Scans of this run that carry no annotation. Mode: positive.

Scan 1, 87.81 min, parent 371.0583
{"m_z": [355.1099, 353.0450, 329.0331, 311.0025, 294.9875, 269.0290, 259.2470, 237.1136, 195.0121],
 "rel": [16, 15, 100, 8, 10, 4, 6, 2, 20]}

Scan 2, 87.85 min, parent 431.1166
{"m_z": [414.2798, 413.2133, 375.2836, 371.1832, 343.0841, 321.0389, 318.9574, 311.3454, 237.0981, 211.1532],
 "rel": [17, 51, 31, 11, 20, 67, 40, 9, 100, 6]}

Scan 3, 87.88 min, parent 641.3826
{"m_z": [624.5220, 623.4871, 585.5936, 534.6420, 441.3803, 373.3818, 311.3373, 283.2550, 267.2033, 195.0428],
 "rel": [58, 100, 17, 7, 9, 8, 16, 24, 9, 45]}

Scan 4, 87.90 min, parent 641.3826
{"m_z": [624.4861, 623.5151, 613.3999, 585.3229, 584.3728, 567.4474, 434.8593, 284.2766, 283.3228, 195.0441],
 "rel": [31, 42, 18, 27, 31, 24, 24, 21, 22, 100]}

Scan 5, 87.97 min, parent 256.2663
{"m_z": [239.0910, 238.1450, 228.2696, 198.0576, 196.0687, 185.1990, 180.0867, 137.1064, 130.1122, 121.1327],
 "rel": [26, 100, 64, 12, 39, 18, 15, 14, 13, 12]}

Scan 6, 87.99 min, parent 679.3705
{"m_z": [662.5018, 661.5168, 651.8607, 619.7516, 619.1275, 575.4379, 549.2111, 491.3360, 425.3286, 343.2697],
 "rel": [65, 100, 12, 15, 24, 18, 13, 21, 13, 15]}

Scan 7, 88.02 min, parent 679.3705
{"m_z": [662.4758, 661.6908, 637.2640, 623.6599, 619.4312, 579.7618, 535.4331, 487.4487, 473.4010, 381.3592],
 "rel": [100, 67, 12, 12, 17, 8, 15, 9, 11, 10]}

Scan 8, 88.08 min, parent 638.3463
{"m_z": [621.3684, 583.2464, 582.2628, 581.2937, 526.1863],
 "rel": [12, 4, 100, 18, 4]}

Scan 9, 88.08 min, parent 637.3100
{"m_z": [637.3113, 581.2488, 525.1851, 393.0900],
 "rel": [31, 100, 21, 7]}

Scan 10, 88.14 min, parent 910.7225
{"m_z": [893.0685, 863.8916, 848.3806, 789.2745, 690.4972, 627.3088, 603.3504, 539.7447, 497.5469, 479.3867],
 "rel": [78, 64, 75, 76, 54, 47, 64, 100, 59, 46]}

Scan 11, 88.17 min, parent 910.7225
{"m_z": [893.0375, 889.7078, 874.7742, 850.5183, 823.4636, 788.4597, 780.5449, 734.6782, 642.7562, 405.2745],
 "rel": [59, 81, 46, 19, 100, 54, 18, 44, 34, 72]}

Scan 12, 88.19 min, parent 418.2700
{"m_z": [409.8199, 401.3053, 400.4098, 362.2147, 361.1364, 360.2665, 359.0851, 237.2034, 182.2058, 166.0347],
 "rel": [23, 53, 46, 100, 19, 17, 15, 13, 21, 33]}

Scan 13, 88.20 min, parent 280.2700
{"m_z": [280.2667, 263.2398, 245.2292, 165.1656, 151.1498, 149.1340, 128.1084, 123.1182, 109.1024, 95.0866],
 "rel": [100, 57, 36, 6, 5, 4, 5, 5, 7, 6]}

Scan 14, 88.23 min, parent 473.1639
{"m_z": [420.9213, 325.3608, 237.0857, 195.0380, 187.1166, 145.0549, 138.9836, 129.0758, 121.9887, 116.9693],
 "rel": [7, 7, 60, 100, 6, 7, 6, 6, 6, 24]}

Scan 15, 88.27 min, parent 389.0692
{"m_z": [373.2606, 372.3166, 371.1894, 347.0975, 344.1835, 333.1127, 329.2522, 207.2440, 108.0357, 97.1200],
 "rel": [11, 35, 100, 12, 5, 5, 5, 8, 9, 6]}

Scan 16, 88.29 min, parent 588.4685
{"m_z": [571.4854, 570.5591, 541.6147, 528.1043, 504.5966, 398.2466, 370.1736, 270.1701, 149.9507, 142.0764],
 "rel": [100, 47, 13, 30, 16, 12, 21, 11, 14, 25]}

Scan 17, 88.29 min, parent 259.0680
{"m_z": [259.0678, 240.2685, 217.0204, 175.1128, 170.0823, 163.8292, 159.0683, 156.9615, 114.9148, 104.1018],
 "rel": [100, 3, 15, 3, 3, 2, 2, 7, 12, 2]}

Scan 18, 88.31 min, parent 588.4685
{"m_z": [571.5991, 570.5269, 528.9698, 528.2720, 441.4414, 420.4010, 370.2188, 333.9632, 142.1140, 128.1558],
 "rel": [75, 100, 23, 18, 21, 23, 18, 19, 99, 26]}

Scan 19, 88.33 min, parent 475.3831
{"m_z": [466.5567, 458.4389, 457.3544, 335.2259, 317.2012, 289.2397, 169.1634, 155.1819, 99.1131, 85.1218],
 "rel": [27, 43, 100, 34, 42, 48, 28, 29, 30, 35]}

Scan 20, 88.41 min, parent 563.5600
{"m_z": [563.5593, 546.7333, 545.5306, 507.5098, 327.2472, 313.2405, 293.1907, 282.2234, 265.2547, 237.1807],
 "rel": [42, 27, 38, 13, 11, 11, 19, 100, 11, 27]}

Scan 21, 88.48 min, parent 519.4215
{"m_z": [503.2821, 502.4859, 501.3080, 484.4865, 483.4887, 459.1167, 389.2722, 311.3122, 265.2137, 253.1757],
 "rel": [13, 32, 100, 11, 14, 11, 12, 26, 12, 13]}

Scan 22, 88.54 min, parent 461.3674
{"m_z": [443.4302, 321.1788, 307.2085, 303.1425, 289.1656, 155.1258, 149.0054, 141.1067, 113.0689, 99.0992],
 "rel": [19, 33, 47, 88, 100, 49, 14, 68, 9, 39]}

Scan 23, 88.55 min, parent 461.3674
{"m_z": [443.4398, 321.3120, 307.2999, 303.1473, 289.1500, 155.0602, 149.0446, 141.1326, 99.1003, 83.0647],
 "rel": [17, 39, 49, 80, 100, 64, 14, 78, 39, 7]}

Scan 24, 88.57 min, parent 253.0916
{"m_z": [236.2210, 235.2252, 221.2483, 217.2663, 210.9602, 207.0608, 195.1236, 193.0193, 175.1145, 151.0974],
 "rel": [9, 87, 8, 8, 71, 13, 41, 100, 14, 19]}

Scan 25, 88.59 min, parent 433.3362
{"m_z": [388.1705, 377.0960, 321.0309, 315.3366, 244.9999, 210.9521, 208.9547, 149.0249, 147.1179, 98.9854],
 "rel": [5, 23, 7, 4, 27, 11, 10, 100, 17, 55]}

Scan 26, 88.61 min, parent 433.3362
{"m_z": [415.3228, 377.2285, 320.9183, 307.1903, 293.1198, 289.1319, 275.1415, 141.0989, 127.0887, 85.1077],
 "rel": [27, 36, 27, 26, 40, 89, 100, 71, 70, 42]}

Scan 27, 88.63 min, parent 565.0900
{"m_z": [548.4173, 547.1811, 509.1817, 453.2285, 371.0130, 335.1723, 327.3729, 281.2218, 279.1088, 271.2402],
 "rel": [13, 16, 100, 6, 50, 14, 6, 12, 5, 9]}

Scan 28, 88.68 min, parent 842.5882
{"m_z": [825.7867, 824.8829, 823.9902, 795.6909, 794.8053, 784.5229, 783.0083, 385.2454, 319.2607, 185.0003],
 "rel": [60, 49, 100, 38, 33, 29, 49, 28, 34, 38]}

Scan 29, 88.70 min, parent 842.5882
{"m_z": [825.7362, 824.6746, 823.8828, 795.5408, 783.9962, 765.6512, 679.8112, 569.5078, 555.5352, 184.0584],
 "rel": [92, 100, 84, 48, 46, 39, 49, 37, 54, 46]}

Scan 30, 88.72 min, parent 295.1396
{"m_z": [278.2437, 277.2003, 267.1870, 263.2008, 259.1488, 253.1200, 249.1166, 239.2307, 237.2123, 235.1621],
 "rel": [10, 100, 11, 18, 13, 14, 8, 8, 33, 20]}

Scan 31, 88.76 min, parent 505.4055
{"m_z": [489.0931, 488.3174, 487.3654, 445.0107, 431.3369, 417.4178, 379.2266, 311.1212, 283.2137, 197.0956],
 "rel": [8, 100, 37, 6, 5, 8, 7, 5, 10, 7]}

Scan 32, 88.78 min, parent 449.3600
{"m_z": [431.3221, 389.4058, 309.1516, 308.1902, 291.1531, 290.1069, 289.1196, 142.1257, 141.1494, 100.0953],
 "rel": [44, 16, 45, 33, 100, 92, 45, 87, 95, 27]}

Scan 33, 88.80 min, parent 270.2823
{"m_z": [253.0943, 252.1409, 242.1420, 234.2089, 228.1992, 211.0106, 210.2006, 158.0870, 144.1707, 132.0192],
 "rel": [14, 38, 8, 12, 4, 3, 7, 100, 4, 3]}

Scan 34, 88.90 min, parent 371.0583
{"m_z": [355.0550, 353.0055, 328.9885, 311.0272, 294.9142, 268.9283, 259.2340, 194.9529, 161.0518, 128.9705],
 "rel": [18, 20, 100, 8, 10, 3, 4, 20, 2, 2]}

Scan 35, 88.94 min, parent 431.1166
{"m_z": [414.2292, 413.3048, 412.4569, 375.2334, 371.2274, 343.0457, 320.9223, 318.9885, 311.3004, 237.0457],
 "rel": [14, 25, 8, 51, 15, 15, 70, 35, 9, 100]}

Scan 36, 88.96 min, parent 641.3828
{"m_z": [624.1945, 623.2094, 585.2783, 583.3413, 581.6541, 515.7511, 471.3682, 425.2957, 283.2440, 195.0253],
 "rel": [75, 49, 28, 19, 14, 15, 15, 12, 12, 100]}

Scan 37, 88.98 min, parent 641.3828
{"m_z": [624.4606, 623.5389, 622.7588, 611.1191, 585.4174, 584.5534, 581.4849, 283.2087, 267.3338, 194.9482],
 "rel": [47, 35, 25, 13, 17, 17, 13, 29, 14, 100]}

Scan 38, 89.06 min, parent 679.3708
{"m_z": [662.6000, 661.5768, 619.0438, 583.6913, 549.5957, 524.5221, 491.4874, 423.3923, 385.3593, 343.2689],
 "rel": [100, 34, 7, 7, 11, 9, 7, 8, 10, 10]}

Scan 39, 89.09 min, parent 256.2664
{"m_z": [239.1537, 238.1635, 228.1441, 221.1894, 214.1953, 209.1646, 200.1106, 196.1563, 180.0895, 158.1358],
 "rel": [36, 100, 16, 19, 15, 13, 16, 27, 24, 26]}

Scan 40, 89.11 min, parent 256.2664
{"m_z": [239.1663, 238.1854, 228.1739, 224.2336, 220.0571, 214.1852, 200.1990, 196.2280, 180.1006, 137.1237],
 "rel": [36, 100, 31, 51, 25, 25, 22, 74, 43, 20]}

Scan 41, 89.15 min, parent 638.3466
{"m_z": [582.2522, 581.2482, 526.1884, 525.1850, 394.0937, 393.0903, 337.0264],
 "rel": [100, 14, 28, 9, 7, 9, 4]}

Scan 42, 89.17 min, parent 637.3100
{"m_z": [637.3120, 581.2494, 525.1855, 393.0902],
 "rel": [33, 100, 20, 7]}

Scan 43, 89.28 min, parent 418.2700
{"m_z": [401.3618, 400.3488, 383.2773, 362.1252, 358.3198, 306.0405, 251.1620, 211.0434, 209.0962, 166.0487],
 "rel": [22, 100, 14, 42, 18, 14, 18, 13, 15, 19]}

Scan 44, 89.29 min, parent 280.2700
{"m_z": [280.2667, 263.2398, 245.2291, 179.1814, 165.1655, 142.1242, 128.1084, 123.1182, 109.1024, 95.0867],
 "rel": [100, 57, 34, 4, 6, 4, 5, 5, 7, 6]}

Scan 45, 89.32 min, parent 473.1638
{"m_z": [350.1692, 269.3020, 237.0856, 200.8682, 195.0382, 137.1588, 116.9691, 116.0881, 98.9886],
 "rel": [5, 6, 45, 5, 100, 5, 21, 5, 5]}

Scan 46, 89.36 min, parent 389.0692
{"m_z": [372.2614, 371.1489, 347.0984, 331.1631, 329.2788, 305.3432, 271.1124, 256.1276, 222.1670, 137.1159],
 "rel": [50, 100, 7, 9, 13, 4, 4, 4, 6, 7]}

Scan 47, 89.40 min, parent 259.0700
{"m_z": [241.2289, 231.2079, 227.1952, 217.0651, 215.1220, 213.0762, 181.2353, 166.0909, 157.1435, 150.9373],
 "rel": [89, 100, 38, 93, 39, 20, 19, 20, 36, 22]}

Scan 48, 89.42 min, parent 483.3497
{"m_z": [475.0371, 466.4132, 465.4995, 455.9488, 441.4763, 427.1396, 423.4845, 346.2551, 329.1997, 227.1445],
 "rel": [9, 37, 100, 8, 9, 11, 20, 8, 36, 15]}

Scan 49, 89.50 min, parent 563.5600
{"m_z": [546.9865, 545.5117, 507.3738, 503.4295, 327.3225, 313.2897, 293.1721, 282.2496, 247.2213, 237.0844],
 "rel": [16, 30, 22, 18, 17, 10, 25, 100, 13, 21]}

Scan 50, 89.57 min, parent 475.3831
{"m_z": [457.3795, 419.2817, 417.2549, 401.4109, 335.2473, 317.2608, 307.1660, 303.3171, 289.2993, 141.1554],
 "rel": [100, 41, 23, 21, 27, 34, 22, 32, 41, 34]}

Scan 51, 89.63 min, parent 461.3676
{"m_z": [443.4656, 401.2839, 321.1893, 307.1384, 303.2231, 289.2227, 155.1512, 148.9748, 141.1478, 99.0692],
 "rel": [21, 5, 39, 40, 100, 97, 52, 12, 80, 37]}

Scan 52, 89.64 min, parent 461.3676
{"m_z": [443.4843, 321.2156, 307.1958, 303.1942, 289.1178, 155.1897, 149.1064, 141.0842, 113.1514, 99.1144],
 "rel": [12, 29, 41, 80, 100, 40, 7, 68, 8, 32]}

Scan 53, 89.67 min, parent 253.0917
{"m_z": [236.0681, 235.1217, 221.0940, 217.2349, 210.9860, 207.2063, 194.9707, 192.9651, 175.0765, 133.0023],
 "rel": [10, 73, 10, 12, 77, 10, 32, 100, 9, 9]}

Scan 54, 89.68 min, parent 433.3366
{"m_z": [377.0963, 321.0316, 315.9364, 244.9994, 223.0555, 210.9518, 208.9558, 149.0249, 147.1186, 98.9854],
 "rel": [22, 11, 4, 23, 6, 15, 11, 100, 12, 77]}

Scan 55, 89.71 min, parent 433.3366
{"m_z": [377.1006, 322.9882, 320.9800, 307.2143, 293.2429, 289.1316, 275.0562, 149.0175, 141.1243, 127.0648],
 "rel": [31, 43, 42, 21, 28, 98, 100, 25, 79, 60]}

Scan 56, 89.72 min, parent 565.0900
{"m_z": [548.4622, 547.6445, 546.7360, 509.2006, 371.1230, 335.2346, 309.3080, 281.2972, 279.1547, 271.1560],
 "rel": [6, 18, 6, 100, 35, 12, 7, 10, 5, 9]}

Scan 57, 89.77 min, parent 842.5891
{"m_z": [833.1847, 825.5605, 824.8180, 813.2269, 807.7893, 784.5458, 783.8854, 765.3680, 587.6375, 237.2969],
 "rel": [26, 32, 100, 27, 33, 28, 34, 38, 40, 45]}

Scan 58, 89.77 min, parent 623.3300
{"m_z": [623.3235, 435.1652, 434.1611, 433.1595, 378.0975, 314.9274, 245.0003, 148.1217, 147.1183, 117.0113],
 "rel": [100, 49, 91, 44, 18, 20, 31, 22, 40, 39]}

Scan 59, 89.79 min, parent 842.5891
{"m_z": [826.0358, 824.3312, 800.8781, 782.6227, 781.7201, 588.4696, 587.7120, 431.4284, 430.3600, 184.0694],
 "rel": [89, 100, 46, 43, 44, 43, 37, 53, 40, 37]}

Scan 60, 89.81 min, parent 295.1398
{"m_z": [278.2380, 277.1664, 267.2350, 263.2184, 253.1617, 249.1822, 245.2517, 237.1588, 235.0576, 207.2006],
 "rel": [28, 100, 12, 21, 9, 11, 7, 7, 18, 8]}

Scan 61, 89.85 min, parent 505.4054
{"m_z": [497.1263, 489.7016, 488.4397, 487.5048, 486.6978, 478.3571, 413.3951, 371.3643, 311.1087, 249.2103],
 "rel": [16, 8, 100, 68, 6, 16, 13, 6, 10, 8]}

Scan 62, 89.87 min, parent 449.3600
{"m_z": [431.3417, 309.1714, 308.1535, 291.1053, 290.1572, 289.0341, 143.0194, 142.0318, 141.0145, 85.0688],
 "rel": [18, 35, 30, 84, 100, 31, 19, 66, 57, 31]}

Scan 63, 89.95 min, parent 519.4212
{"m_z": [503.3127, 502.4609, 501.4156, 483.3220, 469.4662, 460.1684, 311.1991, 281.0921, 247.2936, 235.2430],
 "rel": [36, 61, 100, 24, 19, 30, 23, 15, 15, 15]}

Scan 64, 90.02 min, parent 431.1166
{"m_z": [414.2071, 413.0529, 375.2198, 371.2152, 342.8815, 320.8828, 318.9500, 311.3131, 236.9957, 208.9728],
 "rel": [14, 29, 45, 16, 12, 57, 29, 10, 100, 7]}

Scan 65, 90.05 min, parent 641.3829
{"m_z": [624.3807, 623.4526, 622.6024, 585.3245, 583.7574, 581.3586, 525.3638, 523.4979, 480.5148, 195.0874],
 "rel": [35, 100, 10, 29, 11, 16, 10, 15, 10, 46]}

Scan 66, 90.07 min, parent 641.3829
{"m_z": [624.4293, 623.4501, 585.3047, 584.4123, 583.7019, 581.5692, 427.0351, 284.9348, 267.3074, 195.0338],
 "rel": [49, 100, 21, 11, 12, 16, 13, 12, 12, 65]}

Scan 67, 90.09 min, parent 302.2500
{"m_z": [285.1430, 284.3139, 275.1288, 266.2002, 244.1821, 241.9429, 241.2538, 240.2898, 217.0074, 195.0087],
 "rel": [55, 66, 13, 12, 24, 44, 100, 35, 13, 16]}

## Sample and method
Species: Mus musculus
MS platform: LTQ Orbitrap Velos
Study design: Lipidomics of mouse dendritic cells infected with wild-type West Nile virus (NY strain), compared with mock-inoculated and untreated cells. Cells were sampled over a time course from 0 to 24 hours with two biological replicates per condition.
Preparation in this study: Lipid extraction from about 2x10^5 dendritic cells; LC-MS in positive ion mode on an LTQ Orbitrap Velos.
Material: dendritic cells
Treatment: untreated
Method: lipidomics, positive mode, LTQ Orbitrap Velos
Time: 0 h
Data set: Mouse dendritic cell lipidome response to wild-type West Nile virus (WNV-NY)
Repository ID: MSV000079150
